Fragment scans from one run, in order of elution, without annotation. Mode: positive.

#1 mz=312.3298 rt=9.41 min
**Strong [20-100%]** 312.3295
**Weak [0-20%]** 71.0522,85.1033,88.0771,89.0797,242.2851

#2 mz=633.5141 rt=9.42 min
**Strong [20-100%]** 633.5143
**Weak [0-20%]** 109.1039,155.1432,183.1756,184.0749,383.3135,384.3236,405.2993,411.3522,412.3547,433.3343,434.3404,439.3819,440.3844,461.3632,467.4215,468.4176,489.3983,631.4286

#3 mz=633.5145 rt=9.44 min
**Strong [20-100%]** 633.5150
**Weak [0-20%]** 95.0867,127.1139,155.1431,183.1765,184.0768,211.2067,383.3197,384.3272,405.3026,411.3488,412.3576,413.3648,433.3341,434.3328,439.3836,440.3856,461.3654,467.4170,468.4165,489.3932,490.3997

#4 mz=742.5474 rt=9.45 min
**Strong [20-100%]** 601.5275,602.5295
**Weak [0-20%]** 95.0868,109.1009,123.1192,149.1375,164.0100,184.0740,263.2389,265.2533,306.2833,307.2843,308.3004,337.2776,339.2959,603.5343

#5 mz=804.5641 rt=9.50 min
**Strong [20-100%]** 146.9830,184.0750,599.5099,621.4909,622.4971,745.4872,746.4899,804.5605
**Weak [0-20%]** 86.0988,161.1353,164.9943,185.0778,263.2416,264.2474,283.0232,465.2437,502.3381,600.5151,601.5258,623.4973,633.5065,634.5249,747.4908,802.5226,802.5766,802.6194

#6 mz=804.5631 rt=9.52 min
**Strong [20-100%]** 146.9836,184.0754,409.3319,599.5104,621.4943,622.4969,745.4885,746.4895,804.5632
**Weak [0-20%]** 86.0984,147.9861,164.9950,185.0821,263.2393,283.0238,423.3124,465.2438,524.3217,549.4807,600.5159,601.5153,621.4053,623.4943,633.5078,634.5039,747.4978,801.5975,802.5982

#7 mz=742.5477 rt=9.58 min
**Strong [20-100%]** 601.5266,602.5303
**Weak [0-20%]** 95.0868,109.1010,121.1026,263.2394,265.2538,306.2820,308.2960,337.2783,339.2924,372.3301,599.5046,603.5332

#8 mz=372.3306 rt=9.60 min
**Strong [20-100%]** 130.0662,148.0765,372.3300
**Weak [0-20%]** 95.0507,103.0549,115.0557,131.0697,132.0834,149.0829,352.3605,353.3672

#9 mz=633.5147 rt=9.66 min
**Strong [20-100%]** 633.5129
**Weak [0-20%]** 95.0870,109.1012,127.1101,155.1463,183.1767,184.0773,383.3192,384.3259,405.3051,411.3519,412.3571,413.3578,433.3329,434.3399,439.3855,440.3897,461.3642,462.3814,467.3672,467.4158,468.4157,489.3928,493.4333,494.4389,502.3347

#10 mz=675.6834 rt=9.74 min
**Strong [20-100%]** 184.0749,321.3186,338.3451,339.3484
**Weak [0-20%]** 95.0863,97.1026,109.1012,111.0821,111.1175,114.0919,121.1027,125.1325,128.1084,135.1176,142.1230,149.1329,163.1496,170.1536,177.1654,184.1729,185.0779,212.2023,226.2175,254.2529,282.2820,303.3077,322.3210,340.3534

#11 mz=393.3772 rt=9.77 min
**Strong [20-100%]** 109.1019
**Weak [0-20%]** 81.0693,110.1054,123.1162,149.0239,150.0291

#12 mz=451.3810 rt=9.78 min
**Strong [20-100%]** 451.3801

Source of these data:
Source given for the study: food metagenome
Instrument: maXis
Study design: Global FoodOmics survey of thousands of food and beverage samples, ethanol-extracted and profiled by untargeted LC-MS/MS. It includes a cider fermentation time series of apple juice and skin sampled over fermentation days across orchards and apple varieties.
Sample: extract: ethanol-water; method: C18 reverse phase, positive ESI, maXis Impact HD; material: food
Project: GFOP - Food - Plate1-26;28
Keywords: Food, Global FoodOmics, GFOP, Beverage
Accession: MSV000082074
